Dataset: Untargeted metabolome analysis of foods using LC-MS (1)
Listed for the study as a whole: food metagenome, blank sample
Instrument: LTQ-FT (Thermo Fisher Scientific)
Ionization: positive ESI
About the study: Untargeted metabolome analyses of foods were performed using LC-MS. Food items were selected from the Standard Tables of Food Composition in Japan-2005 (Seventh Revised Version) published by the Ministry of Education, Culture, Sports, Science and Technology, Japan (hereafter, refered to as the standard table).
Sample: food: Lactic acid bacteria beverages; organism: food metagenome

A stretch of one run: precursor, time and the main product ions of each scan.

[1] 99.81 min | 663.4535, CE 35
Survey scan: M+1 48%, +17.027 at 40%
moz:394.1473 rel:4
moz:495.4868 rel:4
moz:551.0649 rel:6
moz:552.4035 rel:45
moz:559.8926 rel:4
moz:607.3585 rel:38
moz:608.4044 rel:100

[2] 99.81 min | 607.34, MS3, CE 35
moz:495.3872 rel:23
moz:551.3312 rel:100

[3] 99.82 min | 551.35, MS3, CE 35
moz:495.4437 rel:100

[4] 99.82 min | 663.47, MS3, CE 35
moz:495.2338 rel:6
moz:551.3703 rel:49
moz:607.4570 rel:100

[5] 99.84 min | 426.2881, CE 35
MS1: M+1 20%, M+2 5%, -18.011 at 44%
moz:147.1857 rel:12
moz:148.9659 rel:9
moz:163.0444 rel:11
moz:165.0625 rel:7
moz:166.1178 rel:5
moz:175.1454 rel:6
moz:226.0085 rel:9
moz:237.8603 rel:9
moz:239.0265 rel:10
moz:265.2813 rel:18
moz:281.3026 rel:7
moz:299.1779 rel:10
moz:304.3118 rel:10
moz:320.2466 rel:9
moz:323.2665 rel:15
moz:328.3885 rel:10
moz:332.3890 rel:3
moz:339.2599 rel:12
moz:356.8494 rel:16
moz:366.0520 rel:10
moz:367.3260 rel:10
moz:368.1579 rel:20
moz:380.3865 rel:8
moz:382.2214 rel:12
moz:390.3998 rel:15
moz:395.2153 rel:27
moz:408.2236 rel:100
moz:414.1527 rel:15

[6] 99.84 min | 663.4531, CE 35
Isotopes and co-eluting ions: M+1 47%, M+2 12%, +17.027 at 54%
moz:495.3298 rel:4
moz:551.2787 rel:50
moz:607.3489 rel:100

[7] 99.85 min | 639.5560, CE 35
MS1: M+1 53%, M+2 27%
moz:188.8212 rel:7
moz:191.1225 rel:27
moz:248.9576 rel:23
moz:287.1252 rel:4
moz:327.2472 rel:26
moz:369.3497 rel:23
moz:371.3593 rel:18
moz:373.1364 rel:17
moz:386.9767 rel:7
moz:389.3280 rel:100
moz:390.0689 rel:16
moz:404.7786 rel:10
moz:406.9978 rel:25
moz:419.2353 rel:8
moz:459.4368 rel:6
moz:471.0923 rel:10
moz:555.2903 rel:17
moz:562.5814 rel:17
moz:584.3196 rel:5
moz:585.5089 rel:13
moz:590.9673 rel:21
moz:594.1967 rel:10
moz:603.1078 rel:36
moz:611.5546 rel:85
moz:621.4288 rel:92

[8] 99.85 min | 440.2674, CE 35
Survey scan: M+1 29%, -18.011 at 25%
moz:139.9359 rel:17
moz:189.1229 rel:11
moz:201.1854 rel:31
moz:264.1851 rel:20
moz:269.0163 rel:23
moz:277.0461 rel:28
moz:309.3156 rel:14
moz:313.2303 rel:13
moz:353.3004 rel:21
moz:370.2847 rel:50
moz:387.0750 rel:21
moz:404.2397 rel:73
moz:405.0958 rel:46
moz:409.4525 rel:21
moz:421.2225 rel:37
moz:422.1000 rel:100
moz:423.3687 rel:49

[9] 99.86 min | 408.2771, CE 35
moz:137.0429 rel:8
moz:145.0086 rel:11
moz:164.8263 rel:16
moz:183.1512 rel:37
moz:189.0530 rel:45
moz:215.2125 rel:23
moz:228.9559 rel:15
moz:247.1528 rel:21
moz:251.0328 rel:10
moz:286.8296 rel:11
moz:340.2705 rel:30
moz:377.0890 rel:64
moz:390.1665 rel:52
moz:391.3163 rel:100

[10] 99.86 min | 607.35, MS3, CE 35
moz:495.3220 rel:31
moz:551.3835 rel:100

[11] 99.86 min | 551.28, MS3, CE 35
moz:439.3201 rel:9
moz:495.3655 rel:100

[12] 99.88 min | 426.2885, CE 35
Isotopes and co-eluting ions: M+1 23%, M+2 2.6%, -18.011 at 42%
moz:131.9789 rel:6
moz:151.1539 rel:3
moz:153.1928 rel:3
moz:155.0390 rel:4
moz:189.1458 rel:6
moz:207.1437 rel:4
moz:220.9539 rel:4
moz:222.9344 rel:3
moz:272.0370 rel:4
moz:295.2855 rel:3
moz:298.3495 rel:4
moz:310.1111 rel:9
moz:331.9469 rel:7
moz:339.6519 rel:5
moz:343.2940 rel:9
moz:349.3760 rel:5
moz:350.3322 rel:4
moz:357.6790 rel:4
moz:358.3972 rel:4
moz:359.1298 rel:4
moz:363.6800 rel:11
moz:366.3919 rel:9
moz:370.3902 rel:8
moz:377.2907 rel:15
moz:379.7441 rel:6
moz:382.4282 rel:5
moz:391.1209 rel:12
moz:395.2519 rel:7
moz:407.7646 rel:26
moz:408.3783 rel:100
moz:409.1581 rel:3

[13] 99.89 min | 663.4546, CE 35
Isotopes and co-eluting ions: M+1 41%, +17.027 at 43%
moz:495.1284 rel:8
moz:551.3853 rel:51
moz:591.2290 rel:5
moz:596.4825 rel:5
moz:607.4932 rel:100
moz:645.4825 rel:8

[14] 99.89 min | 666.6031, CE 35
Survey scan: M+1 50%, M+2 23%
moz:258.1147 rel:84
moz:456.4686 rel:29
moz:464.5046 rel:58
moz:468.4437 rel:19
moz:503.1279 rel:26
moz:504.1669 rel:28
moz:565.3436 rel:65
moz:598.4689 rel:34
moz:602.1209 rel:27
moz:609.6024 rel:12
moz:610.7296 rel:66
moz:614.6378 rel:10
moz:627.8583 rel:21
moz:630.5474 rel:58
moz:648.3090 rel:100
moz:649.7075 rel:22

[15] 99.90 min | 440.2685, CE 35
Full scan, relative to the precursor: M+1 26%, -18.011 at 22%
moz:134.9063 rel:8
moz:144.9133 rel:5
moz:161.1376 rel:4
moz:199.9790 rel:10
moz:206.9548 rel:4
moz:223.1555 rel:6
moz:241.1207 rel:6
moz:269.9956 rel:10
moz:271.7463 rel:9
moz:280.9877 rel:8
moz:313.2600 rel:13
moz:326.3528 rel:9
moz:348.9749 rel:10
moz:352.9783 rel:7
moz:365.9590 rel:11
moz:379.0957 rel:4
moz:384.3061 rel:6
moz:387.2600 rel:15
moz:390.9872 rel:15
moz:399.2828 rel:12
moz:403.9270 rel:14
moz:404.7635 rel:15
moz:405.3932 rel:8
moz:409.1255 rel:20
moz:421.3915 rel:35
moz:422.2881 rel:100
moz:423.3348 rel:31

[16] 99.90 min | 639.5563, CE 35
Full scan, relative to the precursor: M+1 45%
moz:243.2104 rel:7
moz:249.3052 rel:12
moz:299.1622 rel:8
moz:369.3406 rel:23
moz:371.1719 rel:35
moz:389.3232 rel:100
moz:394.8625 rel:9
moz:407.3286 rel:5
moz:425.7972 rel:4
moz:487.3760 rel:18
moz:549.1904 rel:5
moz:551.5960 rel:26
moz:583.4399 rel:4
moz:611.5994 rel:18
moz:621.6210 rel:88

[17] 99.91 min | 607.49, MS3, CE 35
moz:495.2996 rel:17
moz:551.3267 rel:100

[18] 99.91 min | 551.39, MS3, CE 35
moz:436.5145 rel:7
moz:439.4342 rel:9
moz:495.4362 rel:100

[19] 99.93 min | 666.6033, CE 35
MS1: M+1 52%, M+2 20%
moz:236.8245 rel:12
moz:241.2047 rel:10
moz:279.0563 rel:7
moz:297.7101 rel:12
moz:323.0265 rel:19
moz:326.7014 rel:11
moz:365.4380 rel:24
moz:366.2039 rel:27
moz:380.2880 rel:15
moz:415.4018 rel:49
moz:424.1000 rel:37
moz:455.5049 rel:19
moz:457.2693 rel:9
moz:462.3853 rel:14
moz:467.9048 rel:7
moz:472.7817 rel:10
moz:505.5867 rel:23
moz:553.3338 rel:17
moz:570.1531 rel:35
moz:574.9809 rel:9
moz:580.3452 rel:17
moz:581.4855 rel:39
moz:591.9625 rel:27
moz:602.9406 rel:45
moz:610.4641 rel:55
moz:625.5418 rel:12
moz:648.3700 rel:100
moz:649.1631 rel:50

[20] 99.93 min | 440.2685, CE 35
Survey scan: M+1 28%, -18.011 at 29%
moz:156.9926 rel:5
moz:158.9897 rel:6
moz:174.8902 rel:6
moz:195.0662 rel:5
moz:199.1331 rel:25
moz:207.1802 rel:3
moz:209.0554 rel:5
moz:225.0417 rel:9
moz:239.0610 rel:5
moz:268.9163 rel:3
moz:281.0267 rel:5
moz:281.9825 rel:9
moz:294.9714 rel:8
moz:327.3547 rel:7
moz:339.2444 rel:27
moz:343.3526 rel:10
moz:346.2933 rel:16
moz:351.2599 rel:13
moz:353.3737 rel:4
moz:369.1231 rel:20
moz:370.9606 rel:19
moz:380.4428 rel:8
moz:384.1653 rel:5
moz:386.1925 rel:11
moz:389.8709 rel:6
moz:391.2297 rel:5
moz:395.4065 rel:13
moz:405.1922 rel:12
moz:408.1930 rel:32
moz:409.2758 rel:17
moz:414.4886 rel:6
moz:422.0313 rel:100
moz:423.3851 rel:38

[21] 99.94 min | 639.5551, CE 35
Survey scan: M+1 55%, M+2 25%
moz:233.2072 rel:6
moz:249.2162 rel:3
moz:283.0719 rel:4
moz:356.9989 rel:4
moz:369.4409 rel:7
moz:371.2399 rel:27
moz:373.2498 rel:6
moz:386.7988 rel:5
moz:389.3992 rel:38
moz:401.1946 rel:5
moz:406.9026 rel:19
moz:443.1729 rel:3
moz:481.1826 rel:4
moz:537.2927 rel:5
moz:569.5930 rel:3
moz:577.5898 rel:11
moz:581.6288 rel:8
moz:583.3934 rel:3
moz:595.2985 rel:5
moz:611.5355 rel:49
moz:621.4788 rel:100

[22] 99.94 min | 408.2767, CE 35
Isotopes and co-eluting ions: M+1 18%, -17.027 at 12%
moz:118.9276 rel:8
moz:132.8690 rel:7
moz:159.1665 rel:6
moz:164.0507 rel:4
moz:168.9396 rel:7
moz:197.1204 rel:18
moz:213.1593 rel:8
moz:227.1349 rel:5
moz:239.2482 rel:14
moz:257.2253 rel:12
moz:259.0463 rel:12
moz:267.2631 rel:4
moz:281.1043 rel:6
moz:288.2618 rel:5
moz:296.2630 rel:7
moz:308.1907 rel:4
moz:320.2303 rel:9
moz:323.3619 rel:8
moz:325.3916 rel:7
moz:337.3825 rel:9
moz:339.1061 rel:7
moz:340.2338 rel:6
moz:341.3051 rel:10
moz:343.3786 rel:3
moz:345.2291 rel:4
moz:347.3668 rel:6
moz:350.8126 rel:8
moz:352.3445 rel:6
moz:359.1405 rel:17
moz:362.3986 rel:4
moz:367.3687 rel:9
moz:373.8535 rel:12
moz:377.3314 rel:100
moz:390.3337 rel:86
moz:391.1192 rel:19

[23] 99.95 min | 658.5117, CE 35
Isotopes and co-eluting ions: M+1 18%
moz:251.0503 rel:4
moz:311.2110 rel:5
moz:315.2739 rel:4
moz:353.1320 rel:4
moz:369.2972 rel:3
moz:419.2898 rel:7
moz:441.3739 rel:3
moz:459.3095 rel:17
moz:495.5168 rel:7
moz:509.5357 rel:4
moz:512.7085 rel:5
moz:517.4876 rel:3
moz:523.2321 rel:11
moz:553.3478 rel:10
moz:567.6589 rel:3
moz:573.4940 rel:4
moz:577.3477 rel:4
moz:583.5826 rel:4
moz:597.1882 rel:4
moz:622.1094 rel:8
moz:631.2536 rel:3
moz:640.3101 rel:5
moz:641.4240 rel:100

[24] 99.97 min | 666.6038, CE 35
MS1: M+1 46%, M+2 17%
moz:182.8616 rel:100
moz:221.1237 rel:35
moz:283.3360 rel:8
moz:408.2557 rel:91
moz:409.1400 rel:23
moz:499.0859 rel:22
moz:505.1454 rel:46
moz:520.2025 rel:12
moz:521.2568 rel:21
moz:539.5393 rel:38
moz:552.4173 rel:23
moz:553.3559 rel:18
moz:554.5927 rel:42
moz:568.1591 rel:11
moz:594.6384 rel:42
moz:599.6252 rel:17
moz:602.8899 rel:40
moz:606.7856 rel:18
moz:610.2383 rel:60
moz:612.4658 rel:24
moz:614.9519 rel:50
moz:617.8123 rel:47
moz:625.8260 rel:18
moz:631.5474 rel:54
moz:647.6920 rel:39
moz:649.1242 rel:85

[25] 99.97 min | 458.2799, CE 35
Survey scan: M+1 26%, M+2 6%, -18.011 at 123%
moz:151.0429 rel:5
moz:202.9318 rel:14
moz:205.1198 rel:7
moz:216.0208 rel:11
moz:230.1955 rel:5
moz:258.3039 rel:15
moz:267.0331 rel:12
moz:291.0425 rel:18
moz:296.0784 rel:19
moz:297.0857 rel:12
moz:307.1218 rel:7
moz:311.2324 rel:20
moz:339.1447 rel:14
moz:365.9774 rel:5
moz:367.1500 rel:17
moz:368.7678 rel:22
moz:373.1521 rel:9
moz:396.1167 rel:4
moz:400.3227 rel:18
moz:404.8998 rel:19
moz:409.3517 rel:48
moz:412.3944 rel:19
moz:414.4948 rel:21
moz:415.2973 rel:20
moz:426.2255 rel:11
moz:427.2061 rel:16
moz:429.6999 rel:15
moz:439.3356 rel:100
moz:440.3369 rel:91
moz:441.0871 rel:40
moz:441.9366 rel:44

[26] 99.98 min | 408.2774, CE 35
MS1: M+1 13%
moz:119.1381 rel:4
moz:142.9527 rel:17
moz:147.1502 rel:6
moz:161.1341 rel:7
moz:167.1695 rel:8
moz:182.9609 rel:6
moz:209.1644 rel:7
moz:227.2599 rel:4
moz:239.1322 rel:20
moz:243.0192 rel:11
moz:247.1415 rel:8
moz:248.7948 rel:13
moz:253.2947 rel:11
moz:258.9730 rel:24
moz:265.2874 rel:11
moz:271.0536 rel:5
moz:275.1320 rel:7
moz:323.3085 rel:15
moz:327.2397 rel:25
moz:331.0654 rel:10
moz:341.2783 rel:28
moz:343.4270 rel:12
moz:358.8204 rel:29
moz:373.2109 rel:7
moz:377.2266 rel:100
moz:381.2319 rel:6
moz:390.1674 rel:39

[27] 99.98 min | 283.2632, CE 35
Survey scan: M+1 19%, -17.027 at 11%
moz:108.8597 rel:10
moz:114.9585 rel:6
moz:120.9067 rel:8
moz:125.0920 rel:9
moz:135.0020 rel:20
moz:143.0640 rel:4
moz:149.1159 rel:11
moz:151.0816 rel:7
moz:162.9725 rel:5
moz:171.1457 rel:5
moz:199.2340 rel:5
moz:225.0794 rel:4
moz:226.9772 rel:3
moz:239.1177 rel:4
moz:242.2748 rel:3
moz:247.2550 rel:37
moz:265.1680 rel:100
moz:266.3296 rel:8

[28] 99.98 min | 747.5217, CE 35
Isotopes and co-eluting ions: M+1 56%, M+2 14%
moz:256.1874 rel:14
moz:373.0190 rel:19
moz:446.5292 rel:11
moz:506.3166 rel:43
moz:575.9593 rel:23
moz:598.4545 rel:24
moz:620.6376 rel:14
moz:646.3876 rel:56
moz:653.4310 rel:50
moz:663.3356 rel:100
moz:673.6495 rel:17
moz:716.2563 rel:29
moz:727.6165 rel:36

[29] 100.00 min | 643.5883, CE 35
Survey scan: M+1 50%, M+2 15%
moz:197.0757 rel:83
moz:218.7481 rel:50
moz:335.3900 rel:100
moz:359.9514 rel:56
moz:370.7598 rel:23
moz:483.5356 rel:86
moz:502.4329 rel:19
moz:559.1617 rel:45
moz:573.6025 rel:36
moz:580.2992 rel:21
moz:593.2119 rel:15
moz:625.5530 rel:94

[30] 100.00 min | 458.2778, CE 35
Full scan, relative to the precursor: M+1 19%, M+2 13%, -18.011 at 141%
moz:204.8886 rel:15
moz:206.9758 rel:18
moz:286.2050 rel:10
moz:305.3795 rel:6
moz:318.2957 rel:7
moz:355.7959 rel:6
moz:374.0395 rel:10
moz:385.3009 rel:4
moz:395.1321 rel:28
moz:408.4935 rel:10
moz:413.1677 rel:15
moz:422.8886 rel:9
moz:427.1910 rel:5
moz:429.3744 rel:25
moz:439.3889 rel:27
moz:440.3230 rel:100
moz:441.4934 rel:9

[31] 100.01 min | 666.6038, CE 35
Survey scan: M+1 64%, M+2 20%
moz:225.1253 rel:10
moz:310.3373 rel:3
moz:324.1866 rel:7
moz:341.0994 rel:5
moz:399.4270 rel:23
moz:533.3332 rel:12
moz:553.0261 rel:22
moz:555.4518 rel:5
moz:597.5873 rel:5
moz:605.8679 rel:10
moz:611.4537 rel:15
moz:623.9766 rel:3
moz:625.3703 rel:7
moz:626.8433 rel:7
moz:629.4987 rel:7
moz:640.2203 rel:5
moz:643.6599 rel:3
moz:649.4147 rel:100

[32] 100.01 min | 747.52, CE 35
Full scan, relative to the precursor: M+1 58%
moz:267.3198 rel:3
moz:309.2119 rel:14
moz:310.1058 rel:5
moz:310.9752 rel:7
moz:395.1479 rel:5
moz:507.5784 rel:16
moz:619.2689 rel:5
moz:641.2881 rel:12
moz:656.2023 rel:7
moz:660.0135 rel:6
moz:663.4937 rel:100
moz:664.6514 rel:4
moz:716.1512 rel:11
moz:728.7460 rel:13
moz:729.4264 rel:8
moz:730.0831 rel:25
moz:730.9955 rel:11

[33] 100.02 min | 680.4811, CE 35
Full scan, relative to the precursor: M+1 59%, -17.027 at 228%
moz:239.1052 rel:33
moz:323.2146 rel:45
moz:324.9546 rel:45
moz:376.0918 rel:55
moz:491.2858 rel:18
moz:503.4821 rel:100
moz:562.2141 rel:73
moz:574.2734 rel:20
moz:580.1751 rel:39
moz:609.4595 rel:25
moz:629.9888 rel:21
moz:643.6773 rel:37
moz:644.8820 rel:53
moz:648.7142 rel:47
moz:649.4136 rel:66
moz:661.5394 rel:60
moz:662.5905 rel:80
moz:663.2198 rel:52

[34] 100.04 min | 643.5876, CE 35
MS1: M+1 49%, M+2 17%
moz:388.9724 rel:12
moz:406.0909 rel:14
moz:435.4734 rel:18
moz:463.1815 rel:33
moz:475.0244 rel:29
moz:506.3640 rel:18
moz:508.0022 rel:53
moz:511.2755 rel:14
moz:525.3616 rel:31
moz:569.0215 rel:16
moz:589.0190 rel:41
moz:614.4786 rel:22
moz:615.3352 rel:11
moz:625.5106 rel:78
moz:630.9358 rel:100

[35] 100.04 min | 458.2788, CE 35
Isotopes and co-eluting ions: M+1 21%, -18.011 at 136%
moz:186.8284 rel:7
moz:188.7936 rel:8
moz:217.2387 rel:6
moz:289.1416 rel:19
moz:367.3294 rel:8
moz:406.3107 rel:5
moz:409.4169 rel:19
moz:417.1790 rel:22
moz:423.2614 rel:15
moz:439.9316 rel:100
moz:441.2463 rel:15

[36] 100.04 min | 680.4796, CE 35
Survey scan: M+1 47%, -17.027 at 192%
moz:204.0572 rel:33
moz:330.8238 rel:6
moz:337.8544 rel:9
moz:361.3392 rel:13
moz:371.1286 rel:15
moz:399.9286 rel:8
moz:435.2449 rel:11
moz:500.3267 rel:20
moz:502.7180 rel:10
moz:581.3737 rel:25
moz:590.2108 rel:10
moz:594.3978 rel:7
moz:630.3863 rel:10
moz:631.5391 rel:69
moz:633.7766 rel:14
moz:644.2916 rel:21
moz:661.7735 rel:31
moz:662.6827 rel:100
moz:663.4973 rel:77

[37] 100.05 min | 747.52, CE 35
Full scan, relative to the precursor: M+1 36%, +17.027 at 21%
moz:345.2622 rel:9
moz:367.2192 rel:5
moz:409.4307 rel:4
moz:422.1956 rel:6
moz:435.4954 rel:3
moz:443.2114 rel:4
moz:446.7022 rel:17
moz:485.9507 rel:4
moz:505.0712 rel:9
moz:508.3423 rel:7
moz:533.3842 rel:3
moz:542.6773 rel:6
moz:549.2791 rel:4
moz:588.7045 rel:8
moz:611.7714 rel:3
moz:656.6775 rel:27
moz:662.6161 rel:3
moz:663.4969 rel:100
moz:701.5413 rel:9
moz:708.9674 rel:7
moz:711.8407 rel:34
moz:712.6461 rel:5
moz:715.8403 rel:21
moz:729.8594 rel:19

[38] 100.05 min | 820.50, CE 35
moz:271.2656 rel:4
moz:351.3456 rel:3
moz:460.3769 rel:5
moz:463.3115 rel:7
moz:468.1879 rel:5
moz:477.2807 rel:6
moz:478.3660 rel:4
moz:519.4812 rel:5
moz:523.5804 rel:5
moz:571.6835 rel:3
moz:578.3430 rel:5
moz:595.6400 rel:5
moz:650.3029 rel:5
moz:655.2462 rel:3
moz:677.7880 rel:4
moz:699.3002 rel:48
moz:706.2221 rel:4
moz:774.1696 rel:4
moz:784.9239 rel:8
moz:802.5394 rel:16
moz:803.3670 rel:100

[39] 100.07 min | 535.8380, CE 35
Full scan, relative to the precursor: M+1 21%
moz:197.2106 rel:14
moz:255.2385 rel:40
moz:289.1474 rel:26
moz:375.1771 rel:13
moz:377.0220 rel:88
moz:416.4736 rel:100
moz:417.7909 rel:53
moz:419.1689 rel:53
moz:438.1707 rel:15
moz:448.7576 rel:63
moz:453.7827 rel:58
moz:465.4083 rel:29
moz:474.0545 rel:61
moz:477.4923 rel:23
moz:491.1840 rel:27
moz:494.3035 rel:65
moz:499.0377 rel:28
moz:504.2162 rel:68
moz:517.3802 rel:68
moz:518.5503 rel:55

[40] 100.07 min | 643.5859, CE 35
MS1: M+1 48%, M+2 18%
moz:213.8487 rel:15
moz:279.0042 rel:6
moz:324.2360 rel:4
moz:327.9652 rel:4
moz:341.3587 rel:5
moz:372.3377 rel:4
moz:373.2868 rel:18
moz:455.0565 rel:13
moz:464.1481 rel:3
moz:474.9760 rel:3
moz:484.2267 rel:6
moz:502.4341 rel:10
moz:525.4856 rel:4
moz:555.1892 rel:7
moz:558.3969 rel:3
moz:576.2999 rel:9
moz:580.1968 rel:5
moz:581.3697 rel:8
moz:582.7646 rel:4
moz:594.0745 rel:4
moz:597.0551 rel:6
moz:607.6387 rel:5
moz:608.3925 rel:13
moz:609.3926 rel:6
moz:612.3203 rel:28
moz:615.7014 rel:13
moz:625.4114 rel:100
moz:626.1859 rel:13
moz:630.5696 rel:7
moz:637.0526 rel:7
